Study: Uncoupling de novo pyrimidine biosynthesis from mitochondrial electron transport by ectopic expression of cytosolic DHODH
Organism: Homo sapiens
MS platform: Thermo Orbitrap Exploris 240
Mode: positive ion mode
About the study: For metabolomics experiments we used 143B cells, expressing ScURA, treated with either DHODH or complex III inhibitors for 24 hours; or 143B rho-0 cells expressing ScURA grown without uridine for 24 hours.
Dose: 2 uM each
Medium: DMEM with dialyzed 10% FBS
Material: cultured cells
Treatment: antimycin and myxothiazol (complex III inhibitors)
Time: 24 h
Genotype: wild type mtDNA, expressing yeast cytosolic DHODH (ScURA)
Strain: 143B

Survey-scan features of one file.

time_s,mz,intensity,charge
421,193.095,1.9e5,-
421,589.199,1.8e5,-
421,215.094,1.7e5,-
421,246.182,1.2e5,-
421,832.116,1.2e5,-
421,205.068,1.1e5,-
421,244.079,1.1e5,-
421,402.134,9.5e4,-
421,292.036,8.3e4,-
421,342.166,7.8e4,-
422,250.051,1.0e6,-
422,406.132,8.9e5,1
422,120.063,6.8e5,-
422,212.099,4.2e5,-
422,810.134,3.8e5,1
422,241.155,3.3e5,-
422,212.101,2.8e5,-
422,213.095,2.3e5,-
422,260.172,2.1e5,-
422,298.097,1.8e5,-
422,258.053,1.3e5,-
422,242.075,1.2e5,-
422,245.150,9.0e4,-
422,228.196,8.0e4,-
422,114.055,7.6e4,-
422,285.206,7.4e4,-
422,183.102,7.3e4,-
423,194.118,4.2e5,-
423,401.215,2.9e5,-
423,120.060,2.4e5,-
423,120.056,1.6e5,-
423,100.039,1.2e5,-
423,304.046,1.0e5,-
423,241.216,9.2e4,-
423,421.132,8.7e4,-
423,384.119,6.7e4,-
424,195.123,5.3e5,-
424,458.066,1.3e5,-
424,211.962,1.1e5,-
424,530.109,9.2e4,-
424,375.117,9.1e4,-
424,189.087,8.1e4,-
424,383.218,7.3e4,-
424,204.123,6.7e4,-
425,171.149,7.0e5,-
425,84.044,4.9e5,-
425,380.151,3.4e5,1
425,308.115,2.0e5,-
425,196.080,1.8e5,-
425,195.106,1.7e5,-
425,198.043,1.6e5,-
425,98.060,1.5e5,-
425,221.063,1.3e5,-
425,220.935,1.3e5,-
425,250.086,1.1e5,-
425,244.118,1.1e5,-
425,168.069,1.0e5,-
425,142.048,1.0e5,-
425,212.086,9.9e4,-
425,422.106,7.4e4,-
425,354.036,7.0e4,-
426,391.102,9.8e5,1
426,436.084,6.7e5,-
426,358.198,4.3e5,1
426,233.113,4.1e5,-
426,172.116,3.2e5,-
426,396.129,3.0e5,-
426,438.079,2.9e5,-
426,251.017,2.9e5,-
426,214.099,2.8e5,-
426,405.190,2.2e5,-
426,330.097,1.9e5,-
426,295.043,1.7e5,-
426,399.188,1.6e5,-
426,330.073,1.5e5,-
426,206.991,1.5e5,-
426,281.030,1.5e5,-
426,253.013,1.3e5,-
426,258.143,1.2e5,-
426,351.114,1.2e5,-
426,213.101,1.2e5,-
426,413.265,1.1e5,-
426,299.053,1.0e5,-
426,99.055,9.9e4,-
426,331.154,9.7e4,-
426,380.301,9.3e4,-
426,503.208,9.2e4,-
426,64.778,8.0e4,-
426,224.113,7.5e4,-
427,414.102,1.0e6,1
427,383.116,3.5e5,-
427,332.147,2.8e5,-
427,405.144,2.7e5,-
427,226.180,2.6e5,1
427,198.953,1.9e5,-
427,506.131,1.6e5,-
427,102.057,1.5e5,-
427,317.026,1.5e5,-
427,528.114,1.5e5,-
427,214.012,1.5e5,-
427,393.021,1.4e5,-
427,196.118,1.4e5,-
427,385.172,1.3e5,-
427,213.092,1.3e5,-
427,415.002,1.2e5,-
427,407.076,1.2e5,-
427,373.208,1.1e5,-
427,297.039,9.6e4,-
427,103.052,8.8e4,-
427,266.013,8.5e4,-
427,172.986,7.7e4,-
428,64.528,9.1e5,-
428,226.927,2.1e5,-
428,231.098,1.8e5,-
428,125.071,1.7e5,-
428,158.165,1.2e5,-
428,148.097,1.2e5,-
428,254.160,1.1e5,-
428,219.027,1.0e5,-
428,317.182,9.1e4,-
428,181.122,7.0e4,-
429,104.107,1.1e6,-
429,488.178,2.6e5,-
429,204.056,1.9e5,-
429,161.092,1.3e5,-
429,284.197,1.1e5,-
429,400.244,1.1e5,-
429,168.123,1.0e5,-
429,130.086,9.2e4,-
429,70.065,8.7e4,-
429,269.086,7.6e4,-
430,132.077,5.3e5,-
430,247.140,3.6e5,-
430,261.121,3.2e5,-
430,430.230,3.2e5,-
430,390.106,3.0e5,-
430,366.133,1.9e5,-
430,329.005,1.8e5,-
430,399.138,1.5e5,-
430,308.280,1.5e5,-
430,240.143,1.4e5,-
430,163.071,1.3e5,-
430,251.055,1.2e5,-
430,415.116,1.0e5,-
430,478.038,9.5e4,-
430,462.182,8.2e4,-
431,258.095,4.8e5,-
431,445.164,2.8e5,-
431,574.128,2.0e5,-
431,458.236,1.9e5,-
431,400.051,1.6e5,-
431,120.071,1.4e5,-
431,576.124,1.3e5,-
431,361.208,1.3e5,-
431,457.134,1.3e5,-
431,70.023,1.2e5,-
431,128.071,1.2e5,-
431,175.096,1.1e5,-
431,602.190,1.1e5,-
431,388.254,1.1e5,-
431,433.088,9.5e4,-
431,227.102,8.7e4,-
431,258.090,4.0e5,-
431,208.061,3.8e5,-
431,280.081,2.6e5,-
431,219.134,2.4e5,-
431,233.063,2.0e5,-
431,225.196,1.7e5,-
431,220.133,1.5e5,-
431,90.091,1.4e5,-
431,258.329,1.1e5,-
431,227.201,1.1e5,-
432,221.019,6.9e5,-
432,261.117,5.0e5,-
432,282.096,4.3e5,-
432,468.141,3.4e5,-
432,258.085,2.9e5,-
432,195.088,2.5e5,-
432,280.101,2.1e5,-
432,162.076,1.2e5,-
432,258.070,1.1e5,-
432,95.060,9.9e4,-
433,258.166,3.5e5,-
433,280.102,3.2e5,-
433,258.132,3.1e5,-
433,258.050,2.6e5,-
433,259.122,2.4e5,-
433,456.056,1.9e5,-
433,98.985,1.6e5,-
433,64.778,1.4e5,-
433,98.984,1.3e5,-
433,648.205,1.3e5,-
433,257.895,1.2e5,-
433,172.153,1.1e5,-
434,491.180,1.1e6,1
434,526.198,2.8e5,-
434,514.187,1.2e5,-
434,281.089,1.2e5,-
434,298.186,1.1e5,-
434,163.054,1.1e5,-
434,176.971,1.1e5,-
434,245.080,1.1e5,-
435,126.022,7.0e5,-
435,224.165,4.9e5,-
435,64.527,4.3e5,-
435,397.646,3.4e5,-
435,269.094,3.2e5,-
435,306.062,3.1e5,-
435,124.999,2.4e5,-
435,405.107,2.2e5,-
435,405.635,2.1e5,-
435,60.081,1.8e5,-
435,284.107,1.8e5,-
435,530.122,1.4e5,-
435,283.122,1.1e5,-
435,283.110,1.0e5,-
435,213.092,8.9e4,-
435,534.187,8.3e4,-
435,563.166,7.9e4,-
436,184.073,1.1e6,-
436,284.080,8.8e5,-
436,446.159,6.9e5,1
436,125.000,6.6e5,-
436,469.198,5.9e5,1
436,277.084,5.8e5,-
436,427.089,2.9e5,-
436,375.199,2.2e5,-
436,298.064,1.9e5,-
436,106.086,1.9e5,-
436,88.076,1.7e5,-
436,553.169,1.6e5,-
436,169.986,1.5e5,-
436,269.211,1.4e5,-
436,156.981,1.1e5,-
436,518.139,9.1e4,-
437,129.066,1.1e6,-
437,258.121,9.2e5,-
437,151.097,4.3e5,-
437,238.564,4.0e5,-
437,170.058,3.8e5,-
437,362.084,3.0e5,-
437,148.004,2.7e5,-
437,71.073,2.2e5,-
437,86.096,1.6e5,-
437,252.127,1.5e5,-
437,64.778,1.4e5,-
437,291.119,1.4e5,-
437,200.072,1.4e5,-
437,166.107,1.2e5,-
437,251.186,9.8e4,-
439,335.095,4.9e5,1
439,132.066,3.9e5,-
439,258.137,2.9e5,-
439,216.067,2.8e5,-
439,272.259,1.4e5,-
439,230.575,1.4e5,-
439,217.107,1.3e5,-
439,285.083,1.1e5,-
439,210.134,9.9e4,-
439,307.026,8.3e4,-
439,215.070,8.0e4,-
440,252.078,2.5e5,-
440,389.180,2.0e5,-
440,370.053,1.2e5,-
440,378.285,9.5e4,-
440,89.060,8.3e4,-
440,237.196,7.6e4,-
441,176.092,7.4e5,-
441,133.074,5.2e5,-
441,86.060,3.5e5,-
441,365.106,3.5e5,-
441,190.082,1.5e5,-
442,230.096,8.2e5,-
442,148.043,4.0e5,-
442,327.008,2.0e5,-
442,328.187,1.8e5,-
442,191.111,1.8e5,-
442,212.064,1.6e5,-
442,245.107,1.4e5,-
442,317.193,1.4e5,-
442,91.052,1.3e5,-
442,281.030,1.3e5,-
442,458.168,1.2e5,-
442,388.254,9.2e4,-
442,460.241,8.8e4,-
443,686.099,9.1e5,1
443,132.073,3.6e5,-
443,132.080,3.5e5,-
443,306.181,2.7e5,-
443,688.115,2.4e5,-
443,343.165,1.7e5,-
443,386.147,1.2e5,-
443,311.124,1.1e5,-
443,209.138,8.6e4,-
443,236.136,8.2e4,-
443,193.134,7.6e4,-
443,107.070,6.7e4,-
443,559.159,6.7e4,-
443,675.107,1.6e5,-
443,708.081,1.4e5,-
443,308.079,1.2e5,-
443,186.106,1.0e5,-
443,220.133,9.7e4,-
443,365.087,9.2e4,-
443,199.169,7.9e4,-
444,148.073,1.0e6,-
444,73.791,2.5e5,-
444,587.176,1.7e5,-
444,332.186,1.2e5,-
444,256.176,1.0e5,-
444,228.196,9.7e4,-
444,299.258,8.5e4,-
444,111.055,6.9e4,-
445,666.134,5.4e5,1
445,352.055,2.3e5,-
445,155.154,8.8e4,-
446,405.209,7.9e5,1
446,235.634,3.3e5,-
446,206.048,1.2e5,-
446,241.216,9.3e4,-
446,77.023,7.5e4,-
446,76.021,6.6e4,-
447,130.047,5.4e5,-
447,346.047,4.9e5,-
447,498.124,2.4e5,-
447,191.040,1.7e5,-
447,183.160,1.6e5,-
447,328.197,1.4e5,-
447,492.108,1.2e5,-
447,344.228,9.1e4,-
448,340.154,3.4e5,-
448,185.032,3.4e5,-
448,315.128,3.3e5,-
448,541.161,2.9e5,-
448,83.060,2.9e5,-
448,177.033,1.1e5,-
449,170.062,2.7e5,-
449,275.135,1.8e5,-
449,331.093,1.3e5,-
449,469.071,7.6e4,-
450,359.168,2.7e5,-
450,659.139,2.2e5,-
450,247.227,1.9e5,-
450,638.160,1.2e5,-
451,146.165,6.3e5,-
451,151.048,4.0e5,-
451,283.122,1.2e5,-
451,520.182,1.2e5,-
452,152.032,3.5e5,-
452,84.044,2.8e5,-
452,352.306,1.8e5,-
453,147.069,8.7e5,-
453,147.101,7.0e5,-
454,226.928,3.5e5,-
454,585.284,3.1e5,-
454,351.061,3.0e5,-
454,497.130,2.5e5,-
454,477.162,2.3e5,-
454,244.023,2.3e5,-
454,80.050,2.2e5,-
454,85.052,1.4e5,-
454,188.092,1.4e5,-
454,97.991,1.3e5,-
454,371.048,1.3e5,-
454,315.115,1.1e5,-
455,171.076,9.9e5,-
455,131.047,8.4e5,-
455,349.065,7.1e5,-
455,495.135,4.5e5,-
455,349.074,2.2e5,-
455,230.113,1.9e5,-
455,146.081,1.7e5,-
455,291.253,1.7e5,-
456,130.058,1.8e5,-
456,75.032,1.6e5,-
456,199.180,1.6e5,-
456,240.144,1.5e5,-
456,128.071,1.4e5,-
457,348.070,1.1e6,-
457,132.102,5.7e5,-
457,77.023,1.5e5,-
457,258.114,1.5e5,-
457,312.165,8.9e4,-
458,73.791,5.9e5,-
458,130.042,1.9e5,-
458,510.080,1.6e5,-
458,428.037,1.5e5,-
458,73.902,1.4e5,-
459,542.069,3.5e5,-
459,131.056,3.1e5,-
459,225.054,3.0e5,-
459,130.059,1.1e5,-
460,298.956,2.6e5,-
460,308.280,1.3e5,-
460,272.258,1.2e5,-
460,213.094,1.1e5,-
460,380.301,1.0e5,-
460,99.055,9.4e4,-
461,130.053,1.0e6,-
461,130.054,5.0e5,-
